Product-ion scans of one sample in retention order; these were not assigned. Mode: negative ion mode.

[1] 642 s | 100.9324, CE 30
80.9035 (0.008)
100.9324 (1.000)

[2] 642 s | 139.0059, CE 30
96.9590 (1.000)
106.2713 (0.035)
139.0059 (0.412)

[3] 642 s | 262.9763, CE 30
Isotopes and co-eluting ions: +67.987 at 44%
112.9844 (1.000)
127.0002 (0.393)
217.9884 (0.057)
245.0114 (0.039)

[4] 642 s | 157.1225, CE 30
75.0075 (0.318)
89.0230 (0.176)
98.9379 (0.322)
113.9251 (1.000)
130.0398 (0.068)
157.1225 (0.915)

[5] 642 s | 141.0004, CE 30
87.1771 (1.000)
137.2244 (0.857)

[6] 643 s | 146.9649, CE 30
73.5501 (0.902)
74.3678 (0.774)
86.6598 (1.000)
132.9003 (0.964)

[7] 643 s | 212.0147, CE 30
92.0493 (0.297)
134.0266 (0.056)
136.0427 (0.217)
141.0005 (0.312)
146.0966 (0.469)
148.1122 (1.000)
156.0114 (0.208)

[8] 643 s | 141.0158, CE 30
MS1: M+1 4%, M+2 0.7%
74.0690 (0.892)
79.2872 (0.973)
84.5025 (0.836)
85.4242 (1.000)
136.1734 (0.897)

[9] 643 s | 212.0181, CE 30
92.0493 (0.294)
134.0271 (0.058)
136.0426 (0.214)
141.0005 (0.308)
146.0966 (0.429)
148.1122 (1.000)
156.0116 (0.205)

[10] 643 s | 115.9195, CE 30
89.0135 (0.300)
99.9246 (0.119)
115.9196 (1.000)

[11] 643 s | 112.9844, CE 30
83.3360 (0.889)
84.9897 (1.000)
95.2426 (0.755)

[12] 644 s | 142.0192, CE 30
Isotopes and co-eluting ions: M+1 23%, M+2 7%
73.6893 (0.974)
93.5673 (0.894)
100.1572 (0.908)
129.1539 (1.000)
140.4839 (0.975)

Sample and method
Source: Homo sapiens
Instrument: Thermo Q Exactive HF hybrid Orbitrap
This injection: genotype: wild type; mass range: lowmz; material: iPSC-derived cardiomyocytes; time: 12 days; method: reversed phase C18, negative mode; treatment: fatty acid supplementation
Title: TFPa/HADHA is required for fatty acid beta-oxidation and cardiolipin re-modeling in human cardiomyocytes (part-I)
Repository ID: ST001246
